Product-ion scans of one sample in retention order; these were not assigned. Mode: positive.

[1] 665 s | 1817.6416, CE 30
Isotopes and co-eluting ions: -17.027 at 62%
mass/charge,Abundance
79.0542,7.8
81.0700,40.1
83.0852,13.7
95.0855,37.7
97.1013,9.2
98.0914,8.1
98.7082,7.5
109.1015,13.9
121.1011,8.4
123.1170,9.4
135.1166,8.4
304.2263,27.0
341.3051,8.1
577.5199,12.4
603.5351,72.1
605.5470,62.3
607.5607,9.8
631.5649,100.0

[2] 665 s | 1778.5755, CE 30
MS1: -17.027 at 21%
mass/charge,Abundance
282.4637,6.1
304.1817,12.4
304.2245,31.0
309.8161,5.9
713.7057,10.3
883.7729,12.7
884.7727,25.2
891.7697,42.9
892.7744,35.4
909.7826,8.7
910.7794,7.9
917.7961,100.0
918.7927,97.0
1451.5710,6.8

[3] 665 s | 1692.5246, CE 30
mass/charge,Abundance
100.6567,4.0
154.6462,4.0
172.1396,5.2
304.2113,22.2
405.6719,4.8
454.1888,5.1
579.2547,5.2
601.5159,6.0
709.3741,5.2
857.7563,100.0
858.7572,96.9
1346.6855,4.8
1670.0562,5.7

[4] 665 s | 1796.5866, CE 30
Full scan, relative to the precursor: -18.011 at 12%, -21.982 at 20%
mass/charge,Abundance
71.0857,4.3
81.0698,7.5
83.0855,6.2
95.0856,9.6
109.1013,4.7
603.5349,4.5
605.5486,8.5
625.5170,7.7
627.5297,9.7
628.5389,6.4
631.5658,4.3
653.5470,4.7
883.7684,19.7
884.7745,18.1
909.7874,100.0
910.7900,92.8
935.8015,39.1
936.8058,40.5

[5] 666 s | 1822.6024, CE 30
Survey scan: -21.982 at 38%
mass/charge,Abundance
83.0854,4.0
95.0854,4.6
153.1281,3.7
304.1982,9.2
625.5143,5.1
631.5588,6.7
653.5476,7.2
654.5443,4.3
710.7723,4.3
909.7868,71.6
910.7903,70.8
934.7847,4.9
935.5948,4.5
935.8038,98.4
936.6092,5.3
936.8069,100.0
961.8105,7.0
962.8137,6.0

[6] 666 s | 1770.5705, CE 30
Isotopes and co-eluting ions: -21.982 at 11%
mass/charge,Abundance
71.0857,4.1
81.0699,6.2
83.0856,5.4
95.0856,8.8
109.1011,4.7
577.5180,5.1
599.5007,6.3
605.5500,9.8
606.5568,5.4
625.5110,4.4
627.5312,11.5
628.5352,6.2
883.7722,68.6
884.7751,64.8
909.7878,100.0
910.7910,99.2
935.8044,6.6
936.8101,8.0

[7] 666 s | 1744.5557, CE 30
mass/charge,Abundance
71.0857,2.7
81.0699,3.0
95.0855,4.8
98.1925,3.2
98.3039,3.5
577.5194,3.7
579.5338,4.3
599.5037,3.6
601.5170,4.3
605.5508,3.7
627.5302,4.5
628.5372,3.0
857.7563,11.6
858.7584,10.9
883.7722,100.0
884.7750,98.3
909.7881,29.8
910.7910,29.9

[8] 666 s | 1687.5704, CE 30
mass/charge,Abundance
71.0855,10.8
85.1012,14.2
87.6383,10.4
141.9677,11.6
167.9309,12.7
304.1945,26.0
304.2349,21.3
551.5005,63.3
552.5063,15.1
579.5357,100.0
580.5366,66.1
710.7473,15.2
1524.3157,15.7

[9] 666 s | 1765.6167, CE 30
mass/charge,Abundance
71.0856,14.4
81.0699,26.0
83.0855,19.6
85.1012,12.7
95.0855,32.4
97.1012,15.3
109.1012,16.5
121.1012,9.9
135.1167,8.8
577.5184,47.0
578.5216,22.4
579.5339,36.0
580.5381,18.9
603.5340,36.8
604.5371,18.1
605.5498,100.0
606.5532,50.5
631.5662,13.7

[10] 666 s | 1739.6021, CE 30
mass/charge,Abundance
71.0857,22.0
81.0699,30.0
83.0856,21.9
85.1013,20.9
95.0856,40.2
97.1013,19.1
109.1013,22.6
121.1011,9.4
123.1171,10.5
265.2527,10.2
551.5014,17.8
577.5187,90.2
578.5218,42.9
579.5344,100.0
580.5381,47.7
603.5330,18.5
605.5499,99.8
606.5530,57.6

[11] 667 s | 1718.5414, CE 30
mass/charge,Abundance
71.0856,3.1
81.0700,3.2
95.0858,4.8
98.1927,4.6
98.3040,3.9
304.2249,2.1
551.5042,3.4
577.5180,3.8
579.5336,7.2
580.5393,2.1
599.5023,5.0
601.5144,6.9
602.5185,3.5
627.5272,3.5
857.7557,55.1
858.7599,50.4
883.7720,100.0
884.7753,96.7

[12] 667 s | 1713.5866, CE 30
mass/charge,Abundance
71.0858,13.0
81.0699,11.4
83.0856,11.1
85.1010,10.9
95.0856,19.6
97.1011,7.1
109.1009,8.1
123.1165,5.3
239.2370,5.7
304.2258,6.1
551.5027,37.3
552.5033,14.3
577.5197,39.1
578.5228,21.7
579.5339,100.0
580.5363,49.4
605.5507,33.8
606.5547,17.2

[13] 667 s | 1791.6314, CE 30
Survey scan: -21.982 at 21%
mass/charge,Abundance
71.0855,8.1
81.0699,19.2
83.0856,15.0
95.0856,27.9
97.1011,13.2
109.1012,16.4
121.1011,10.4
135.1169,9.9
265.2532,11.4
577.5189,24.2
578.5211,10.5
579.5347,10.8
603.5344,67.1
604.5376,32.7
605.5500,100.0
606.5531,56.2
631.5660,35.5
632.5698,19.9

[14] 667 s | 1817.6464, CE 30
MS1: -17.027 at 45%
mass/charge,Abundance
71.0855,15.3
81.0699,44.8
83.0856,28.5
95.0856,47.1
97.1014,17.7
109.1011,28.1
121.1011,15.9
123.1170,6.5
135.1163,12.8
265.2529,21.4
304.2009,19.5
577.5167,7.2
603.5349,76.8
604.5341,33.1
605.5507,83.7
606.5511,44.1
631.5677,100.0
632.5707,58.0

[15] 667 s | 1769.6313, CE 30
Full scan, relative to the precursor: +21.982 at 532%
mass/charge,Abundance
81.0699,37.0
83.0855,19.6
85.1009,12.6
95.0857,43.4
97.1009,15.3
109.1011,13.9
135.1167,12.1
304.2071,70.2
577.5172,12.7
578.5197,36.6
579.5280,17.8
580.5353,35.2
603.5358,16.1
604.5338,45.1
605.5454,71.7
606.5526,100.0
607.5585,60.5
608.5613,17.3

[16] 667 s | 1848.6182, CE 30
mass/charge,Abundance
145.8906,7.2
148.0759,9.1
152.2731,7.1
304.2021,34.6
464.4126,7.5
653.5407,7.8
703.4464,7.7
710.7375,8.0
710.8613,10.9
909.7802,14.5
910.7847,29.0
935.8053,85.4
936.8096,100.0
961.8207,77.5
962.8190,79.9
974.4712,8.0
1173.0690,8.4
1411.3694,9.3

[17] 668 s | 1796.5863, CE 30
mass/charge,Abundance
81.0699,3.9
83.0855,3.6
95.0856,5.0
101.0829,3.4
101.1945,3.5
109.1013,3.4
304.2051,3.1
603.5361,3.6
605.5507,5.0
625.5173,4.7
627.5310,7.0
628.5368,3.1
883.7715,14.6
884.7763,13.0
909.7877,98.1
910.7911,100.0
935.8041,29.6
936.8071,32.4

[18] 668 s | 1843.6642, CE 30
mass/charge,Abundance
79.0013,11.2
81.0698,52.6
83.4683,13.1
95.0855,22.3
97.1014,16.9
119.4184,11.1
292.3054,14.7
304.1925,32.4
603.5317,59.8
604.5375,55.8
605.5455,57.3
631.5696,100.0
632.5658,24.9
657.5833,14.3
710.7892,14.8
1472.6890,15.1
1510.1846,17.2

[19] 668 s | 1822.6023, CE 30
mass/charge,Abundance
81.0700,8.8
95.0855,9.4
97.1013,3.9
304.1951,4.0
603.5328,3.5
605.5475,3.9
625.5164,9.0
626.5193,4.1
627.5301,6.8
653.5479,7.7
883.7701,6.5
884.7741,3.2
909.7866,63.3
910.7912,65.1
935.8033,100.0
936.8062,98.0
961.8201,17.6
962.8224,20.5

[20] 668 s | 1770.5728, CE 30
mass/charge,Abundance
71.0855,5.9
81.0699,7.3
83.0855,6.9
95.0856,10.8
97.1011,5.1
109.1013,6.6
599.4993,5.2
605.5516,8.1
606.5538,5.2
625.5157,4.6
627.5322,9.4
628.5349,4.6
883.7720,70.3
884.7759,64.6
909.7875,93.0
910.7911,100.0
935.8080,5.3
936.8069,5.7

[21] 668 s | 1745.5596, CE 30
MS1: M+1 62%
mass/charge,Abundance
81.0700,3.2
85.1013,3.7
95.0855,4.9
98.1925,3.8
98.3037,3.8
109.1009,3.3
577.5206,4.8
579.5349,4.8
599.4991,6.2
601.5163,4.9
605.5498,4.6
627.5290,5.1
857.7556,11.4
858.7607,10.3
883.7723,100.0
884.7748,99.9
909.7865,28.8
910.7906,30.6

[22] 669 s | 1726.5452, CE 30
mass/charge,Abundance
113.1844,14.1
118.7650,14.1
192.5206,13.4
304.1901,21.6
304.2240,37.5
360.2407,13.8
368.8560,13.3
710.7806,15.7
732.4464,14.9
840.7462,22.3
865.7612,27.0
866.7614,28.6
883.7601,26.6
884.7663,66.9
909.7848,69.5
910.7921,100.0
1116.8304,17.3

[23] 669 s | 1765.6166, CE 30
mass/charge,Abundance
71.0856,9.2
81.0699,20.5
83.0856,13.2
85.1014,11.3
95.0855,25.1
97.1012,10.6
109.1010,12.5
123.1169,7.2
265.2507,8.1
577.5180,39.9
578.5234,24.6
579.5341,38.3
580.5377,20.1
603.5349,39.6
604.5375,23.4
605.5496,100.0
606.5529,50.6
631.5704,8.9

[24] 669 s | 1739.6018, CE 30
mass/charge,Abundance
71.0857,24.2
81.0700,28.1
83.0856,22.3
85.1014,21.4
95.0855,43.4
97.1012,18.8
109.1014,24.6
123.1166,11.9
304.2075,16.4
551.5047,14.7
577.5192,83.5
578.5233,37.2
579.5342,100.0
580.5370,52.3
603.5334,16.6
604.5344,11.7
605.5503,90.2
606.5520,49.8

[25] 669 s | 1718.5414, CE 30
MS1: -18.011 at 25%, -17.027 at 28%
mass/charge,Abundance
98.3046,3.3
107.6041,2.1
111.0889,2.1
304.2149,12.1
577.5182,3.1
579.5317,3.2
584.2881,2.4
600.4997,4.1
710.8201,2.3
727.1874,2.6
731.1429,2.5
857.7555,58.2
858.7601,48.0
870.2318,2.6
883.7726,95.1
884.7740,100.0
936.9396,2.4
1527.8496,2.4

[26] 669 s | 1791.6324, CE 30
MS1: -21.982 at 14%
mass/charge,Abundance
71.0856,10.7
81.0700,24.9
83.0855,19.0
85.1012,9.6
95.0856,28.9
97.1014,14.5
109.1013,18.2
121.1014,10.1
135.1167,7.8
304.2139,8.6
577.5186,17.9
579.5341,11.6
603.5339,63.7
604.5383,32.5
605.5504,100.0
606.5533,51.2
631.5641,23.5
632.5708,12.4

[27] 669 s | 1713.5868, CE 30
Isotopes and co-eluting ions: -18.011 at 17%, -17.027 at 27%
mass/charge,Abundance
85.1017,15.3
94.8663,14.8
95.0854,14.1
109.3097,12.7
304.2041,60.5
357.2540,14.3
552.5024,15.6
577.5195,54.0
578.5251,18.7
579.5330,100.0
580.5367,74.3
605.5460,24.9
606.5479,14.8
710.8414,15.4
1038.5170,14.5

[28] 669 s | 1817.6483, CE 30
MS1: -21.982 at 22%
mass/charge,Abundance
81.0698,29.0
83.0856,15.7
85.1013,10.0
95.0856,46.7
97.1012,34.6
109.1014,15.4
121.1017,9.5
304.1931,21.4
304.2341,13.3
603.5386,74.3
604.5355,58.1
605.5499,100.0
606.5554,32.5
629.5466,11.5
631.5679,72.3
632.5711,43.3
657.5784,14.0
713.8074,12.8

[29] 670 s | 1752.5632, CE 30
mass/charge,Abundance
139.3402,8.3
149.7233,8.4
197.4797,8.1
304.1917,15.4
304.2294,22.6
391.0080,7.7
710.8382,8.7
835.8722,9.7
865.7548,39.4
866.7594,35.2
884.7735,10.6
891.7748,33.4
892.7812,27.8
909.7869,100.0
910.7916,94.6
935.8076,17.0
936.8068,34.4
1502.1814,9.3

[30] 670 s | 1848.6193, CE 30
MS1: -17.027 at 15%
mass/charge,Abundance
81.0700,6.0
95.0855,7.9
97.1010,4.9
106.9764,4.4
187.0177,4.2
304.2197,21.7
625.5256,5.0
679.5532,4.3
680.5685,4.5
713.8661,4.2
909.7869,45.0
910.7875,42.2
935.8030,84.2
936.8034,79.4
961.8146,97.0
962.8243,100.0
987.8329,6.4
988.8392,7.8

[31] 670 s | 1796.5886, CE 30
mass/charge,Abundance
81.0699,6.4
83.0854,4.2
85.1013,3.1
95.0857,6.0
101.1946,3.5
109.1010,3.8
603.5319,3.2
605.5521,5.1
625.5170,6.4
626.5181,4.2
627.5311,7.0
628.5322,3.2
883.7711,11.9
884.7721,12.2
909.7876,95.9
910.7906,100.0
935.8033,30.3
936.8060,33.3

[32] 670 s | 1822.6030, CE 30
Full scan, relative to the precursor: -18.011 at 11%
mass/charge,Abundance
81.0699,4.9
95.0857,6.3
103.9739,2.6
104.0855,2.8
304.2016,7.0
603.5317,4.7
605.5475,5.1
625.5135,6.1
627.5317,5.3
654.5475,2.6
883.7634,8.0
884.7712,6.1
909.7864,58.0
910.7900,61.1
935.8025,96.2
936.8059,100.0
961.8250,19.3
962.8206,24.5

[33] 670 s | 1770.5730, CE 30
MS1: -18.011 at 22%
mass/charge,Abundance
81.0698,3.1
83.0854,3.2
95.0856,9.2
121.1010,2.6
304.2104,13.2
599.4988,2.7
605.5595,4.2
625.5172,3.5
626.5244,2.6
627.5326,3.4
628.5339,2.6
713.8253,2.5
883.7733,61.7
884.7743,56.3
909.7871,91.7
910.7911,100.0
935.7947,3.3
936.8042,7.7

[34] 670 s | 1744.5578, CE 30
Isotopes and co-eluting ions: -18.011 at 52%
mass/charge,Abundance
70.5895,5.9
72.2457,6.2
86.3617,6.0
114.2979,6.1
121.6252,5.8
272.3846,7.5
304.1887,13.3
304.2289,17.9
637.2261,6.8
710.8796,6.8
857.7446,8.1
883.7708,90.7
884.6033,8.5
884.7720,100.0
909.7820,39.9
910.7958,45.2
1297.4508,6.7
1327.3855,8.0

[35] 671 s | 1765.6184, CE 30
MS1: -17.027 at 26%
mass/charge,Abundance
81.0700,17.9
90.1760,14.1
95.0854,23.7
97.4889,14.4
142.6786,14.6
148.7145,16.5
304.2185,100.0
577.5234,19.0
579.5359,34.1
603.5338,21.4
605.5477,84.8
606.5499,33.4
616.6934,19.5
682.1135,20.1
713.8865,28.2
860.7299,21.4
879.7396,16.6
1064.3927,17.1

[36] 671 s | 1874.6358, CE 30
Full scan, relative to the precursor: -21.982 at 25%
mass/charge,Abundance
70.9619,11.3
75.5421,11.2
81.0702,11.9
121.1008,10.1
146.4619,10.0
205.5054,11.4
270.5517,9.9
304.1994,32.8
353.3716,10.4
710.8116,18.3
910.7882,19.8
935.7963,64.5
936.8102,70.1
961.8229,97.9
962.8222,100.0
987.8311,59.3
988.8365,53.1
1412.8000,11.0

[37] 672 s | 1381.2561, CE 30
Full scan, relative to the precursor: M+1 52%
mass/charge,Abundance
185.2119,12.8
246.7761,15.5
304.2098,73.6
469.9636,14.6
616.0394,14.6
711.1065,15.3
727.6282,100.0
728.6345,83.1
759.5934,14.0
1194.8823,19.7

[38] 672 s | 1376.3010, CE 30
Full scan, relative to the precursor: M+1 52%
mass/charge,Abundance
146.9647,31.7
147.1170,32.7
304.1936,100.0
367.3360,48.8
710.6526,37.5

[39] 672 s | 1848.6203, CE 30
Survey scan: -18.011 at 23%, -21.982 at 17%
mass/charge,Abundance
80.7896,7.1
86.2055,6.5
172.1856,6.9
224.4730,7.8
304.2052,50.4
448.0322,9.7
519.6577,7.4
643.0444,7.7
713.8208,7.8
909.7823,9.3
910.7902,31.0
935.8032,100.0
936.8121,91.5
961.8226,52.4
962.8226,78.0
988.8278,9.8
1094.3127,8.5

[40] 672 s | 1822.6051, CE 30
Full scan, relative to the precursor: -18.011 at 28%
mass/charge,Abundance
73.5123,7.0
76.5978,7.3
239.7604,8.5
273.2001,7.6
304.1909,27.2
321.4064,7.3
713.6993,10.5
713.8222,9.2
883.7856,9.0
887.1558,6.9
909.7875,56.8
910.7985,64.0
935.7987,100.0
936.8092,91.0
961.8116,50.5
962.8142,34.2
1348.4347,7.6
1362.4683,9.4

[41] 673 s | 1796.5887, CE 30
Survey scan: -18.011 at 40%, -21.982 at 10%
mass/charge,Abundance
73.7583,11.7
103.3341,9.9
104.0040,10.7
133.4825,12.2
176.2400,10.4
224.0889,11.5
263.0982,12.6
294.1582,12.2
302.3053,12.2
304.1906,21.7
304.2290,24.3
883.7691,18.5
884.7649,17.7
909.7845,85.0
910.7931,94.3
935.8008,79.0
936.8114,100.0

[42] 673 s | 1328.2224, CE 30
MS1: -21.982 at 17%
mass/charge,Abundance
94.9235,15.2
145.8506,14.7
288.9584,13.7
304.2071,71.5
675.6001,92.6
676.6080,100.0
968.9811,17.2

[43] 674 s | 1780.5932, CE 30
mass/charge,Abundance
104.9077,6.9
141.8273,6.7
154.7685,7.0
178.3742,7.0
196.5279,6.7
304.2024,37.9
379.4615,6.7
713.7894,9.1
841.7636,10.9
842.7555,11.0
867.7748,36.7
868.7662,28.2
877.1405,8.9
935.8054,94.8
936.8060,100.0
961.8178,82.4
962.8234,96.2
1621.9005,7.4

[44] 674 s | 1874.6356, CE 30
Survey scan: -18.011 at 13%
mass/charge,Abundance
77.5263,7.5
95.4087,7.0
115.6213,6.9
139.8386,7.6
231.6728,8.2
248.9273,7.9
249.4965,7.2
299.5464,8.4
304.2016,46.0
713.6487,13.9
909.7874,10.0
924.9918,7.9
935.7938,58.4
936.8058,67.2
961.8249,79.9
962.8171,100.0
987.8359,9.6
988.8343,9.5

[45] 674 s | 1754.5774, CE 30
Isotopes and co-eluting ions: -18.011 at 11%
mass/charge,Abundance
73.3023,6.9
304.2273,31.3
535.6901,7.9
713.7862,10.7
841.7504,28.8
842.7669,31.0
867.7706,34.3
868.7727,34.1
909.7787,40.9
910.7847,30.2
935.8023,95.8
936.8068,100.0
961.8066,14.3
962.8175,14.4
1130.6079,7.5

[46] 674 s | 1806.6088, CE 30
mass/charge,Abundance
93.0700,6.1
100.8975,4.7
127.7358,4.8
203.5995,4.4
213.5613,5.0
223.7563,5.7
304.2130,23.5
367.5825,5.4
560.9402,5.2
695.4457,4.7
710.7946,7.2
867.7718,28.2
868.7757,24.1
961.8209,86.1
962.8227,100.0
987.8232,30.0
988.8336,23.9
1781.9543,5.9

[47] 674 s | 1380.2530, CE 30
mass/charge,Abundance
184.9900,12.1
304.2159,73.6
452.3581,13.3
496.5699,14.0
546.6970,15.6
727.6312,100.0
728.6397,96.1
1157.0607,15.7

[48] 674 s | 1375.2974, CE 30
mass/charge,Abundance
133.0108,20.9
134.9837,21.6
150.0891,21.1
304.2266,100.0
360.8710,21.5
367.3358,42.6
713.5117,37.1
910.7784,23.1
1247.1324,23.9

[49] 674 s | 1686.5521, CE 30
mass/charge,Abundance
70.8624,6.3
89.5440,5.2
93.2390,5.0
99.0907,5.3
119.6528,5.0
127.4755,4.9
134.9811,4.7
205.1639,5.4
230.9478,4.9
304.2071,37.0
713.8886,9.1
841.7656,51.7
842.7646,49.7
867.7780,100.0
868.7830,94.9

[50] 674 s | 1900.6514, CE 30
mass/charge,Abundance
72.2154,8.3
80.8214,7.6
109.5535,9.4
304.2255,20.7
432.7303,8.6
643.6082,10.8
710.7587,10.4
935.8010,12.0
961.8181,100.0
962.8304,92.9
987.8305,17.8
988.8350,20.3
1133.9908,9.9
1191.1100,9.2
1578.3983,10.0
1762.1871,10.4
1777.4413,10.3

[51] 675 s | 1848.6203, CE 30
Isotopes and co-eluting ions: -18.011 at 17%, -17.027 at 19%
mass/charge,Abundance
75.8290,7.1
106.2959,8.9
131.6172,7.8
143.2495,7.5
304.2241,19.2
441.3546,8.7
909.7852,13.6
935.8027,87.0
936.6364,7.9
936.8101,100.0
944.2820,7.8
961.8114,40.5
962.8065,41.1
987.8383,10.4
1664.9438,8.1

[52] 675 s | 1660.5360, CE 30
mass/charge,Abundance
97.4379,5.2
300.9280,6.1
304.2027,25.8
598.7565,5.5
727.9105,5.6
729.2289,7.2
815.7476,10.2
816.7469,12.0
841.7628,90.3
842.7643,100.0
867.7790,37.6
868.7736,35.1
1142.6191,6.3
1330.2046,6.8

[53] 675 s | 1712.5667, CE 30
mass/charge,Abundance
71.1834,5.7
104.5613,5.8
149.7217,5.7
168.6617,6.5
304.2054,27.2
362.6670,5.9
528.9121,6.1
710.6887,6.0
867.7756,100.0
868.7843,92.4
893.7834,7.5
894.7921,7.6

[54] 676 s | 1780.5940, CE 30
mass/charge,Abundance
81.0699,3.9
83.0858,3.2
304.1877,7.6
304.2278,10.1
713.8096,5.9
841.7698,19.3
842.7624,16.3
867.7727,27.8
868.7787,25.1
935.8026,62.6
936.8047,58.3
961.6000,4.1
961.8160,91.1
962.6254,4.5
962.8220,100.0
987.8181,6.0
988.8370,6.4
1475.9001,3.4

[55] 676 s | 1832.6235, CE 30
mass/charge,Abundance
109.4304,12.3
139.7739,11.9
273.4462,11.0
296.8319,13.9
304.2134,50.1
404.1663,11.6
867.7874,14.3
868.7880,22.0
894.7912,15.8
961.8115,46.0
962.8109,37.9
987.8428,100.0
988.8362,88.0
1013.8499,17.4
1014.8479,17.0
1345.5710,12.2
1470.6851,11.9
1567.9731,14.3

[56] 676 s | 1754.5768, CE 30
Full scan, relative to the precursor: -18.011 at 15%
mass/charge,Abundance
79.3971,4.9
113.6966,5.3
150.6854,5.4
167.7598,5.2
236.0151,5.1
236.0490,5.5
304.2185,37.3
713.9404,9.9
841.7681,13.4
842.7598,19.3
867.7975,7.5
868.7750,11.1
909.7816,12.9
935.8041,87.6
936.8084,100.0
961.8090,35.3
962.8176,42.8
1311.0989,6.3

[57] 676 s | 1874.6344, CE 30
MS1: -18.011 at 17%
mass/charge,Abundance
75.4359,7.8
304.2236,24.3
445.4403,8.8
472.6781,7.4
603.4575,8.5
710.8526,11.3
739.8002,8.2
935.8112,79.6
936.8104,94.5
961.8232,91.7
962.8172,100.0
988.8434,11.2
1508.6069,8.7

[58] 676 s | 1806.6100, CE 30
mass/charge,Abundance
97.1007,3.2
98.1880,2.7
169.5911,4.4
259.8914,3.1
272.1077,3.3
291.7690,3.2
304.2125,17.3
313.6390,3.1
402.7240,3.1
867.7769,34.8
868.7841,27.8
935.7972,5.1
936.8110,4.5
961.8186,83.8
962.8232,100.0
987.8282,25.3
988.8354,31.8
1014.8807,3.6

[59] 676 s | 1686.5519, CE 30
mass/charge,Abundance
83.0856,3.2
85.1018,3.2
123.3541,3.2
124.0593,3.0
304.2181,19.4
310.4922,3.4
577.9144,3.5
713.8684,4.1
714.0016,3.4
721.0068,3.2
841.7618,66.0
842.7636,68.6
867.6002,5.0
867.7775,96.5
868.7806,100.0
893.7894,3.8
917.7452,3.2
1381.7489,3.5

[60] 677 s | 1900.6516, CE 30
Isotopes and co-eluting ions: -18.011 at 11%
mass/charge,Abundance
89.5751,5.8
111.7154,4.9
204.9552,6.7
304.2015,25.6
372.9754,5.6
454.7794,6.2
710.7971,9.2
935.7821,7.8
936.7987,10.4
961.8258,98.2
962.8250,100.0
973.2187,6.5
987.8292,11.3
988.8290,21.2
1296.3507,6.1

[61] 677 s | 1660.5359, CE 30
mass/charge,Abundance
71.0856,7.1
79.0903,5.9
100.7531,6.0
113.7201,6.9
196.1037,8.1
207.8132,7.9
233.3065,7.5
304.2109,35.3
321.5260,6.8
334.2715,8.6
710.8646,10.9
841.7652,100.0
842.7633,80.4
867.7718,36.0
868.7761,43.5
1102.6064,7.6

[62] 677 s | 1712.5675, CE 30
mass/charge,Abundance
102.2405,3.5
105.9176,4.1
121.4108,3.7
139.1575,4.1
196.0300,4.0
222.4355,3.7
242.9380,3.8
304.2269,19.5
713.5408,5.1
841.7645,7.3
842.7590,6.1
867.7774,83.7
868.7794,100.0
879.4912,3.9
893.7880,22.2
894.7925,17.4
1039.0414,4.1

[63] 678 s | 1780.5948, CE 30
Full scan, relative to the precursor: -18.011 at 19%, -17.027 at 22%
mass/charge,Abundance
106.7690,5.8
137.9895,4.2
163.8359,4.3
304.1933,13.6
307.8796,4.9
352.7666,5.7
373.7657,4.5
841.7667,8.7
867.7684,7.6
935.7967,28.7
936.8066,32.3
961.8158,79.6
962.8209,100.0
1384.8375,4.8

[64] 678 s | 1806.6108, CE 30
mass/charge,Abundance
81.4084,6.6
131.9067,6.5
137.4623,5.7
283.2733,5.9
304.2073,30.3
388.0120,6.0
394.9468,5.5
417.0484,5.2
418.3772,5.9
463.3218,5.8
710.7921,7.8
867.7668,27.4
868.7682,23.7
961.8219,76.9
962.8225,100.0
987.8265,40.2
988.8491,45.3
1517.5046,7.1

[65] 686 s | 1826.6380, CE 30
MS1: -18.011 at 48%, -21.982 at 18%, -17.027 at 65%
mass/charge,Abundance
83.0854,4.7
104.1982,4.6
117.6734,4.1
119.4845,4.0
304.2250,15.4
605.5391,5.2
655.5651,5.4
668.5322,4.5
710.8018,4.2
733.8101,4.2
911.8031,62.1
912.8041,63.8
937.8174,100.0
938.6115,5.1
938.8221,99.5
963.8237,7.3
964.8278,17.8
1595.5594,4.0

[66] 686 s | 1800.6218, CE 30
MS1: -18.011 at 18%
mass/charge,Abundance
81.0703,3.4
83.0856,4.2
101.3066,3.2
109.1008,3.0
304.2212,13.0
555.9170,2.8
601.5120,2.8
627.5262,8.1
628.5368,3.0
655.5601,3.2
885.7924,17.0
886.7827,12.7
911.6064,3.5
911.8049,100.0
912.6122,4.3
912.8076,98.0
937.8195,42.5
938.8240,43.5

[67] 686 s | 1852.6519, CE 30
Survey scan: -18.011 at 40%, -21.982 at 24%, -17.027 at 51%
mass/charge,Abundance
71.0859,5.5
81.0704,4.8
95.0856,5.4
109.1016,5.3
304.1914,8.6
627.5327,5.3
655.5681,5.8
659.5973,6.7
668.8747,4.5
681.5847,5.5
894.2755,5.0
911.8016,33.2
912.8214,26.8
937.8192,100.0
938.6199,5.1
938.8213,95.0
963.8301,68.0
964.8377,67.4

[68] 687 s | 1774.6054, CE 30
mass/charge,Abundance
81.0698,3.4
124.1099,2.6
304.2014,12.7
402.0272,2.4
579.5339,3.3
601.5131,5.0
607.5616,2.6
627.5325,3.8
628.5428,4.0
629.5463,2.8
713.7848,3.0
885.7886,63.4
886.7912,56.4
911.6063,4.6
911.8039,99.8
912.8062,100.0
969.0921,2.2
1016.7291,2.5

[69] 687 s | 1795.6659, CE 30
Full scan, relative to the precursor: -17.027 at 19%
mass/charge,Abundance
71.0855,7.3
81.0698,15.3
83.0854,9.1
85.1010,6.6
95.0854,19.7
97.1013,6.5
109.1012,9.2
304.1894,9.3
304.2286,12.4
579.5313,33.3
580.5367,17.2
605.5491,100.0
606.5523,47.0
607.5648,41.5
608.5668,21.5
631.5670,6.6
633.5796,32.9
634.5850,26.0

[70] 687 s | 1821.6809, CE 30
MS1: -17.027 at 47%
mass/charge,Abundance
71.0854,13.2
81.0697,15.4
95.0854,44.3
97.1012,15.8
109.1009,14.2
304.1909,35.8
304.2345,21.0
577.5150,33.3
579.5296,17.1
605.5497,100.0
606.5533,56.2
607.5609,29.8
608.5631,11.2
631.5636,43.8
633.5833,57.3
634.5832,39.7
659.5913,35.2
713.9291,10.2

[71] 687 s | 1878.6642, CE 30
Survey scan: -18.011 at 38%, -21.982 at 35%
mass/charge,Abundance
74.6933,7.6
107.0872,8.0
117.8876,7.9
304.2137,37.7
388.0219,8.9
475.3979,8.6
625.5235,9.6
633.1356,8.1
937.8111,62.7
938.8254,81.5
963.8348,99.0
964.8434,100.0
989.8443,32.9
990.8449,33.3

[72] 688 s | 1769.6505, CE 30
mass/charge,Abundance
71.0855,10.3
81.0700,21.3
83.0855,9.7
95.0855,32.5
97.1015,8.1
109.1014,11.2
114.9551,6.2
304.2152,41.2
579.5335,100.0
580.5381,48.5
605.5471,83.0
606.5526,44.6
607.5646,69.0
608.5670,27.2
633.5821,11.7
634.5841,7.2
713.8118,10.7
824.1285,6.4

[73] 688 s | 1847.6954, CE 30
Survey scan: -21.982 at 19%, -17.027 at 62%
mass/charge,Abundance
71.0856,20.7
81.0701,26.3
83.0856,29.0
95.0854,24.7
195.4061,18.0
304.2112,90.0
605.5499,100.0
606.5555,33.7
607.5748,19.3
631.5649,59.3
632.5707,32.5
633.5804,84.4
634.5924,36.5
659.5949,99.1
660.5973,23.7
723.6718,20.7
779.9126,17.7
1029.5267,19.8

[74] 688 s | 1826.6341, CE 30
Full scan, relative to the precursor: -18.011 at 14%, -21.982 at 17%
mass/charge,Abundance
81.0698,3.0
85.1013,2.7
95.0855,7.3
104.3097,2.6
304.2013,8.1
599.4995,3.3
605.5513,10.1
627.5283,10.5
628.5362,4.1
655.5609,2.6
656.5608,2.6
885.7748,3.2
911.8022,60.5
912.8058,62.5
937.8175,96.5
938.8209,100.0
963.8362,18.4
964.8365,19.5

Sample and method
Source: Homo sapiens
Mass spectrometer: Thermo Q Exactive HF hybrid Orbitrap
Mass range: highmz
Time: 12 days
Genotype: HADHA mutant
Material: iPSC-derived cardiomyocytes
Treatment: fatty acid supplementation
Method: reversed phase C18, positive mode
Data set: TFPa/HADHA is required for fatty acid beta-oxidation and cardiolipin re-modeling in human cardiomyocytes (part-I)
